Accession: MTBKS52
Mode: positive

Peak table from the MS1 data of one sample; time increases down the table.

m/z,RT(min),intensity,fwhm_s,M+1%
158.003,3.96,1.8e1,8,-
112.018,3.97,1.1e1,5,-
110.017,3.97,8.1e0,9,-
115.964,3.97,8.1e0,7,-
102.015,3.97,5.1e0,4,-
114.079,3.97,3.0e0,4,-
186.962,3.97,2.9e1,3,-
145.930,3.97,1.0e1,4,-
156.964,3.97,7.1e0,4,-
139.031,3.97,5.1e0,3,-
667.237,3.97,2.0e0,3,-
129.966,3.97,2.0e0,4,-
111.021,4.01,2.9e1,4,-
207.139,4.01,1.8e1,4,-
130.013,4.01,6.1e0,3,-
182.981,4.03,1.1e1,4,-
558.065,4.03,4.1e0,4,-
330.553,4.05,2.9e1,3,-
570.200,4.05,1.2e1,4,-
709.051,4.05,1.0e1,2,-
619.069,4.06,3.4e1,2,-
102.016,4.09,4.1e0,5,-
114.974,4.10,1.0e1,4,-
112.013,4.11,1.0e1,6,-
169.050,4.12,1.5e1,2,-
186.955,4.13,2.3e1,5,-
111.980,4.14,1.1e1,4,-
141.060,4.14,9.0e0,5,-
619.062,4.15,2.6e1,4,-
592.107,4.15,1.8e1,3,-
603.121,4.15,1.5e1,4,-
310.046,4.15,1.2e1,5,-
159.965,4.15,9.1e0,4,-
115.967,4.15,7.2e0,5,-
716.019,4.15,5.1e0,3,-
551.150,4.16,1.0e1,3,-
143.957,4.16,6.1e0,5,-
181.049,4.18,3.0e1,4,-
100.503,4.19,5.1e0,7,-
102.012,4.20,1.0e1,5,-
130.002,4.20,5.0e0,9,-
158.004,4.21,1.7e1,9,-
114.976,4.21,8.2e0,4,-
131.971,4.21,4.1e0,3,-
171.999,4.22,1.0e1,4,-
125.981,4.22,4.1e0,3,-
518.307,4.23,3.0e0,3,-
675.328,4.23,2.0e0,4,-
141.960,4.24,3.4e1,29,-
126.960,4.24,3.0e0,6,-
151.039,4.24,2.0e0,4,-
110.020,4.25,1.4e1,5,-
100.509,4.25,9.1e0,8,-
147.971,4.26,2.0e0,4,-
650.083,4.28,2.4e1,4,-
552.313,4.28,9.1e0,3,-
617.158,4.29,3.5e1,4,-
633.126,4.29,1.0e1,5,-
169.981,4.29,8.5e0,3,-
156.972,4.29,7.9e0,5,-
139.988,4.30,9.1e0,3,-
611.157,4.30,1.6e1,3,-
145.935,4.31,1.0e1,8,-
112.017,4.32,1.8e1,13,-
142.973,4.32,6.1e0,4,-
111.982,4.33,8.9e0,5,-
186.956,4.34,2.5e1,6,-
169.979,4.34,1.0e1,4,-
182.988,4.34,6.1e0,4,-
183.959,4.34,6.1e0,3,-
114.971,4.35,1.0e1,4,-
111.020,4.36,3.5e1,17,-
149.953,4.36,4.3e0,5,-
811.119,4.38,2.7e1,3,60
147.045,4.38,1.2e1,4,-
756.185,4.39,2.7e1,5,-
337.057,4.39,2.0e1,3,-
145.936,4.39,1.2e1,4,-
105.035,4.39,1.1e1,4,-
771.211,4.40,1.9e1,3,47
613.161,4.41,8.1e0,3,-
724.094,4.41,4.1e0,2,-
137.994,4.41,3.0e0,5,-
627.749,4.42,1.9e1,2,-
648.161,4.42,1.1e1,3,-
593.158,4.46,1.1e1,4,-
110.020,4.47,1.1e1,3,-
101.097,4.49,2.0e0,3,-
130.007,4.50,1.0e1,4,-
155.049,4.50,3.0e0,3,-
141.964,4.51,3.2e1,6,-
208.948,4.51,5.1e0,7,-
449.096,4.51,3.0e0,5,-
117.939,4.52,8.9e0,4,-
186.956,4.53,2.6e1,10,-
565.153,4.53,2.3e1,4,-
139.021,4.54,4.1e0,3,-
112.519,4.54,3.0e0,7,-
111.020,4.55,3.3e1,14,-
147.938,4.55,3.0e0,4,-
564.359,4.56,1.3e1,4,-
111.988,4.56,1.2e1,3,-
154.988,4.56,1.2e1,3,-
131.970,4.56,4.1e0,3,-
451.237,4.56,3.0e0,4,-
169.981,4.57,1.4e1,6,-
788.197,4.57,2.3e1,4,-
112.017,4.58,1.4e1,18,-
143.961,4.58,7.1e0,7,-
157.033,4.58,3.0e0,5,-
349.160,4.58,3.0e0,5,-
690.316,4.59,3.0e0,4,-
101.041,4.59,3.0e0,3,-
165.988,4.60,4.1e0,4,-
596.171,4.61,1.0e1,3,-
149.948,4.61,5.2e0,3,-
111.982,4.62,1.5e1,6,-
186.962,4.63,3.0e1,7,-
153.013,4.63,3.5e0,4,-
110.023,4.63,1.4e1,4,-
114.971,4.63,8.1e0,4,-
171.998,4.64,8.1e0,3,-
207.128,4.64,3.0e0,5,-
639.204,4.64,3.0e0,6,-
521.199,4.65,3.4e1,3,-
596.183,4.65,9.1e0,6,-
159.964,4.65,7.1e0,4,-
577.146,4.67,2.6e1,4,-
158.002,4.67,2.1e1,8,-
110.019,4.67,1.4e1,9,-
156.966,4.68,9.1e0,7,-
186.958,4.68,3.4e1,8,-
608.373,4.68,1.4e1,4,-
313.146,4.69,1.1e1,4,-
547.112,4.69,3.0e0,5,-
131.970,4.70,5.1e0,5,-
115.966,4.71,1.2e1,15,-
110.014,4.71,8.1e0,3,-
438.002,4.74,8.2e0,4,-
155.972,4.74,4.1e0,4,-
153.019,4.74,3.0e0,3,-
114.972,4.74,1.4e1,2,-
158.003,4.76,2.2e1,4,-
110.019,4.77,1.6e1,7,-
149.957,4.77,4.1e0,6,-
114.974,4.78,6.9e0,3,-
139.029,4.78,5.1e0,4,-
115.968,4.79,1.9e1,6,-
182.978,4.79,1.3e1,3,-
169.973,4.79,9.1e0,4,-
139.991,4.79,6.1e0,3,-
207.068,4.82,3.3e1,4,-
100.511,4.82,1.0e1,11,-
578.178,4.82,6.6e0,5,-
159.967,4.83,1.1e1,6,-
100.009,4.83,4.1e0,4,-
241.884,4.83,3.0e0,5,-
375.009,4.84,2.3e1,2,-
856.137,4.84,2.0e1,2,-
195.065,4.84,1.4e1,4,-
117.954,4.84,8.1e0,4,-
800.215,4.85,1.3e1,4,-
127.973,4.85,2.0e0,7,-
413.066,4.86,2.2e1,3,-
770.228,4.86,1.5e1,4,-
809.137,4.86,1.2e1,3,-
679.096,4.86,1.1e1,4,-
777.192,4.86,7.1e0,5,-
793.203,4.87,2.4e1,4,-
112.015,4.87,1.8e1,11,-
479.112,4.88,6.1e0,4,-
806.245,4.89,5.1e0,3,-
100.511,4.90,1.0e1,4,-
625.186,4.90,7.1e0,7,-
510.132,4.90,1.2e1,3,-
140.991,4.91,5.1e0,8,-
301.072,4.93,2.8e1,2,-
577.150,4.93,2.7e1,6,-
449.088,4.93,4.1e0,4,-
207.074,4.94,2.6e1,4,-
186.957,4.95,2.8e1,4,-
141.963,4.96,3.6e1,8,-
225.077,4.96,1.1e1,3,-
100.507,4.96,9.1e0,9,-
129.952,4.96,7.1e0,6,-
125.964,4.96,4.1e0,5,-
169.974,4.96,9.1e0,6,-
273.173,4.97,1.8e1,5,-
177.053,4.97,8.1e0,3,-
102.511,4.97,2.0e0,5,-
111.020,4.98,3.3e1,26,-
110.019,4.99,1.2e1,10,-
112.962,4.99,8.1e0,5,-
111.982,5.00,1.7e1,3,-
117.938,5.01,9.1e0,3,-
139.992,5.01,8.1e0,7,-
102.015,5.01,7.1e0,4,-
186.959,5.01,3.5e1,6,-
643.527,5.02,3.0e0,2,-
219.098,5.03,2.0e0,2,-
589.222,5.04,9.1e0,4,-
141.959,5.05,3.1e1,5,-
156.973,5.06,1.1e1,2,-
787.268,5.06,4.2e0,4,-
148.981,5.06,2.0e0,4,-
493.132,5.07,3.0e0,4,-
111.022,5.07,3.2e1,4,-
112.958,5.07,1.2e1,4,-
102.006,5.07,4.1e0,6,-
110.521,5.07,3.0e0,7,-
111.985,5.08,1.9e1,5,-
130.008,5.08,8.1e0,7,-
351.073,5.08,6.1e0,3,-
179.989,5.08,2.0e0,3,-
102.507,5.09,2.0e0,8,-
114.969,5.10,1.1e1,7,-
127.044,5.11,8.1e0,4,-
378.231,5.11,5.1e0,5,-
447.189,5.12,9.1e0,3,-
743.202,5.12,1.7e1,4,-
552.264,5.12,1.6e1,5,-
171.991,5.13,1.4e1,7,-
110.017,5.13,1.3e1,3,-
101.010,5.14,3.0e0,4,-
100.016,5.15,3.0e0,3,-
182.980,5.17,1.3e1,6,-
594.258,5.17,9.1e0,4,-
111.517,5.17,5.1e0,7,-
550.232,5.17,4.1e0,5,-
565.141,5.17,3.0e0,4,-
116.974,5.17,2.0e0,5,-
147.048,5.18,5.1e0,3,-
117.962,5.18,8.2e0,3,-
187.961,5.18,3.0e0,5,-
503.191,5.19,2.2e1,3,-
112.016,5.19,2.0e1,6,-
520.198,5.19,1.2e1,3,-
504.179,5.19,5.1e0,4,-
142.965,5.19,4.1e0,5,-
110.518,5.21,3.0e0,3,-
105.034,5.23,1.2e1,4,-
191.147,5.23,1.2e1,3,-
183.980,5.23,5.1e0,5,-
391.186,5.24,4.1e0,4,-
891.191,5.25,2.9e1,3,-
110.019,5.25,1.7e1,7,-
112.954,5.26,1.5e1,4,-
149.952,5.26,7.1e0,8,-
139.023,5.26,4.1e0,5,-
115.966,5.27,1.4e1,19,-
830.180,5.28,1.6e1,6,-
525.129,5.29,3.1e1,4,-
1531.282,5.29,1.4e1,4,-
1391.231,5.29,2.0e0,5,-
590.086,5.30,1.6e1,5,-
469.040,5.30,1.5e1,3,-
522.239,5.30,1.4e1,4,-
497.349,5.30,6.4e0,3,-
507.118,5.32,3.2e1,4,-
186.959,5.32,3.0e1,5,-
509.125,5.32,8.1e0,4,-
158.004,5.33,1.3e1,4,-
133.100,5.34,1.3e1,4,-
125.975,5.34,3.0e0,3,-
191.147,5.34,2.1e1,3,-
771.270,5.34,5.1e0,6,-
137.088,5.35,4.1e0,3,-
158.008,5.36,1.7e1,4,-
154.993,5.38,1.6e1,5,-
836.276,5.38,9.1e0,3,-
464.125,5.39,4.1e0,2,-
523.140,5.39,4.1e0,5,-
112.519,5.40,4.1e0,5,-
223.992,5.42,4.1e0,2,-
199.985,5.42,3.0e0,4,-
139.024,5.43,3.0e0,4,-
137.988,5.44,4.1e0,4,-
139.978,5.45,7.1e0,4,-
867.360,5.45,2.0e0,5,-
186.958,5.46,3.7e1,15,-
112.014,5.46,2.2e1,7,-
100.510,5.46,1.4e1,3,-
102.010,5.46,7.1e0,4,-
117.937,5.47,6.9e0,9,-
114.975,5.49,1.3e1,5,-
143.958,5.49,7.1e0,3,-
115.964,5.50,1.4e1,5,-
112.957,5.50,9.2e0,4,-
745.199,5.51,3.4e1,5,-
111.983,5.51,1.9e1,6,-
771.201,5.51,1.3e1,8,-
101.016,5.51,2.0e0,5,-
169.980,5.51,1.5e1,5,-
145.928,5.51,1.0e1,6,-
117.959,5.51,4.1e0,2,-
141.961,5.52,3.6e1,7,-
759.213,5.52,2.0e1,4,-
964.224,5.52,4.1e0,4,-
113.024,5.53,3.0e0,4,-
692.382,5.54,4.1e0,2,-
617.088,5.54,4.1e0,5,-
119.053,5.55,5.1e0,3,-
801.244,5.56,3.0e1,5,-
139.029,5.57,4.1e0,6,-
140.995,5.57,4.1e0,4,-
674.062,5.58,4.1e0,6,-
178.120,5.58,3.0e0,2,-
142.997,5.59,3.0e0,3,-
101.008,5.60,3.0e0,4,-
115.962,5.62,1.3e1,4,-
102.031,5.62,7.1e0,8,-
131.963,5.62,6.1e0,3,-
102.090,5.62,5.1e0,5,-
125.988,5.62,4.1e0,4,-
183.961,5.62,2.0e0,4,-
112.516,5.64,4.1e0,3,-
139.993,5.65,1.0e1,4,-
158.004,5.67,1.7e1,10,-
303.887,5.67,6.1e0,4,-
126.967,5.67,5.4e0,4,-
850.342,5.67,3.0e0,5,-
111.985,5.68,2.1e1,14,-
115.968,5.68,1.4e1,9,-
169.984,5.68,1.2e1,4,-
145.935,5.68,1.1e1,4,-
130.010,5.69,1.0e1,4,-
660.178,5.69,6.1e0,4,-
144.965,5.69,3.0e0,4,-
154.999,5.70,1.1e1,4,-
112.017,5.71,2.1e1,9,-
788.137,5.71,7.1e0,3,-
110.018,5.72,1.6e1,25,-
111.520,5.72,7.4e0,4,-
138.979,5.72,4.1e0,3,-
772.200,5.73,7.1e0,5,-
113.017,5.73,5.1e0,8,-
102.128,5.74,3.0e0,3,-
258.888,5.75,8.1e0,5,-
494.147,5.75,5.6e0,5,-
275.879,5.75,4.1e0,4,-
213.151,5.76,3.2e1,3,-
102.029,5.77,7.1e0,3,-
102.091,5.77,3.0e0,4,-
149.018,5.78,5.1e0,4,-
110.520,5.78,4.1e0,3,-
152.988,5.78,3.0e0,5,-
186.958,5.80,3.6e1,15,-
156.968,5.82,1.0e1,7,-
111.984,5.83,1.9e1,12,-
140.995,5.84,5.1e0,6,-
149.954,5.84,7.1e0,6,-
693.089,5.84,2.0e0,5,-
182.982,5.87,1.7e1,4,-
145.936,5.88,1.3e1,8,-
115.968,5.88,1.2e1,6,-
112.516,5.88,4.1e0,6,-
130.013,5.89,6.1e0,7,-
141.966,5.90,3.6e1,4,-
110.020,5.90,1.8e1,5,-
177.059,5.91,4.1e0,4,-
358.141,5.92,2.6e1,4,-
527.147,5.92,7.1e0,5,-
169.982,5.93,1.5e1,4,-
158.001,5.94,1.4e1,5,-
111.517,5.94,5.7e0,4,-
139.978,5.95,1.6e1,4,-
112.962,5.95,1.4e1,6,-
242.881,5.95,4.1e0,4,-
110.017,5.96,1.2e1,4,-
687.172,5.97,9.1e0,3,-
117.958,5.97,6.1e0,3,-
1025.066,5.98,3.0e0,4,-
159.969,6.02,1.2e1,7,-
142.961,6.02,4.1e0,3,-
1322.531,6.05,4.1e0,3,-
659.203,6.06,2.0e1,5,-
129.954,6.06,4.1e0,4,-
100.511,6.07,1.6e1,17,-
155.987,6.07,4.1e0,5,-
102.034,6.07,3.0e0,4,-
100.507,6.08,9.1e0,6,-
787.265,6.08,4.1e0,4,-
169.985,6.09,9.5e0,4,-
101.039,6.09,3.0e0,3,-
155.002,6.10,9.3e0,5,-
102.013,6.10,8.1e0,2,-
113.017,6.10,5.1e0,3,-
112.017,6.11,2.6e1,19,-
102.090,6.11,3.2e0,5,-
925.258,6.11,3.0e0,5,-
479.124,6.11,3.0e0,5,-
101.505,6.11,2.0e0,5,-
110.017,6.11,1.8e1,5,-
147.966,6.11,4.1e0,5,-
685.152,6.11,2.0e0,4,-
111.985,6.12,2.3e1,6,-
117.936,6.12,1.1e1,6,-
112.956,6.14,9.1e0,9,-
139.018,6.14,5.1e0,5,-
114.966,6.15,7.1e0,4,-
